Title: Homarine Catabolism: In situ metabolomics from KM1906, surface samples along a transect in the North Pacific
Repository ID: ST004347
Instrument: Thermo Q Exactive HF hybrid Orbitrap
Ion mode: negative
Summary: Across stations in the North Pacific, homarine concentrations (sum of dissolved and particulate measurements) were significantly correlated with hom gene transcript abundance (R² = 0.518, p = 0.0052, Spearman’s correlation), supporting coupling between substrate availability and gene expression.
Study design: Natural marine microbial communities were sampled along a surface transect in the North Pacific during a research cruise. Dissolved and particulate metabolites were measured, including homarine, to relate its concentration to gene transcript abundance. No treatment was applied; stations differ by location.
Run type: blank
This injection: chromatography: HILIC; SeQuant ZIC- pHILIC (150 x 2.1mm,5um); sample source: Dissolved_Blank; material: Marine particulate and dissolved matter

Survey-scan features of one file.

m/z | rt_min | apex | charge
173.083 | 17.03 | 1.2e5 | -
161.046 | 17.03 | 1.1e5 | -
190.073 | 17.03 | 1.0e5 | -
123.019 | 17.03 | 8.2e4 | -
185.083 | 17.03 | 7.4e4 | -
174.066 | 17.03 | 5.5e4 | -
134.035 | 17.05 | 3.5e5 | -
95.024 | 17.05 | 3.1e5 | -
186.078 | 17.05 | 1.9e5 | -
273.883 | 17.05 | 6.0e4 | -
165.019 | 17.07 | 2.4e5 | -
113.035 | 17.07 | 1.6e5 | -
115.003 | 17.07 | 1.5e5 | -
71.013 | 17.07 | 1.2e5 | -
84.019 | 17.07 | 1.1e5 | -
134.071 | 17.07 | 1.0e5 | -
110.043 | 17.07 | 9.5e4 | -
67.029 | 17.07 | 9.0e4 | -
110.024 | 17.07 | 7.1e4 | -
112.039 | 17.07 | 5.4e4 | -
212.017 | 17.08 | 1.4e5 | -
102.055 | 17.08 | 7.0e4 | -
420.855 | 17.08 | 6.1e4 | -
61.027 | 17.08 | 5.1e4 | -
113.023 | 17.10 | 5.2e4 | -
109.941 | 17.10 | 5.1e4 | -
87.019 | 17.13 | 6.8e4 | -
458.840 | 17.14 | 8.6e4 | -
117.018 | 17.14 | 8.1e4 | -
117.091 | 17.14 | 8.1e4 | -
123.985 | 17.14 | 4.9e4 | -
227.047 | 17.16 | 9.9e4 | -
61.036 | 17.16 | 9.0e4 | -
114.933 | 17.18 | 6.9e4 | -
94.029 | 17.19 | 9.9e4 | -
119.060 | 17.19 | 6.5e4 | -
99.044 | 17.19 | 6.4e4 | -
107.049 | 17.19 | 5.9e4 | -
180.958 | 17.19 | 5.5e4 | -
61.001 | 17.22 | 3.5e5 | -
140.046 | 17.22 | 1.2e5 | -
107.043 | 17.24 | 2.7e5 | -
111.055 | 17.24 | 2.4e5 | -
97.040 | 17.24 | 2.1e5 | -
124.051 | 17.24 | 2.1e5 | -
65.997 | 17.24 | 2.1e5 | -
138.066 | 17.24 | 1.9e5 | -
164.046 | 17.24 | 1.0e5 | -
119.024 | 17.24 | 1.0e5 | -
173.083 | 17.24 | 9.6e4 | -
84.019 | 17.24 | 7.3e4 | -
283.629 | 17.24 | 6.9e4 | -
165.040 | 17.24 | 5.6e4 | -
227.043 | 17.28 | 9.1e4 | -
436.858 | 17.28 | 8.2e4 | -
211.912 | 17.30 | 2.8e5 | -
194.939 | 17.30 | 1.8e5 | -
102.055 | 17.30 | 6.2e4 | -
63.961 | 17.30 | 5.6e4 | -
188.939 | 17.32 | 1.9e5 | -
94.029 | 17.32 | 1.0e5 | -
96.008 | 17.32 | 9.7e4 | -
134.071 | 17.32 | 9.1e4 | -
146.035 | 17.32 | 8.8e4 | -
337.898 | 17.32 | 8.0e4 | -
193.073 | 17.32 | 7.5e4 | -
61.115 | 17.33 | 2.4e5 | -
380.863 | 17.33 | 1.0e5 | -
212.239 | 17.35 | 1.9e5 | -
138.030 | 17.35 | 1.2e5 | -
100.039 | 17.35 | 9.4e4 | -
237.124 | 17.35 | 7.7e4 | -
88.003 | 17.35 | 7.3e4 | -
150.937 | 17.35 | 4.7e4 | -
146.071 | 17.36 | 1.0e5 | -
184.937 | 17.36 | 4.6e4 | -
171.067 | 17.38 | 2.3e5 | -
164.082 | 17.38 | 5.7e4 | -
124.031 | 17.38 | 4.1e4 | -
130.040 | 17.39 | 2.8e5 | -
122.035 | 17.39 | 2.6e5 | -
118.040 | 17.39 | 2.5e5 | -
89.013 | 17.39 | 8.9e4 | -
262.908 | 17.39 | 7.8e4 | -
160.062 | 17.39 | 5.8e4 | -
131.035 | 17.41 | 3.1e5 | -
190.073 | 17.41 | 1.3e5 | -
202.073 | 17.41 | 1.3e5 | -
133.040 | 17.41 | 1.2e5 | -
172.062 | 17.41 | 1.1e5 | -
116.024 | 17.41 | 1.1e5 | -
150.030 | 17.41 | 9.7e4 | -
96.056 | 17.41 | 9.4e4 | -
184.967 | 17.41 | 9.0e4 | -
135.055 | 17.41 | 8.0e4 | -
184.062 | 17.41 | 7.4e4 | -
185.083 | 17.41 | 7.3e4 | -
117.091 | 17.41 | 6.3e4 | -
119.060 | 17.41 | 6.0e4 | -
299.913 | 17.41 | 5.2e4 | -
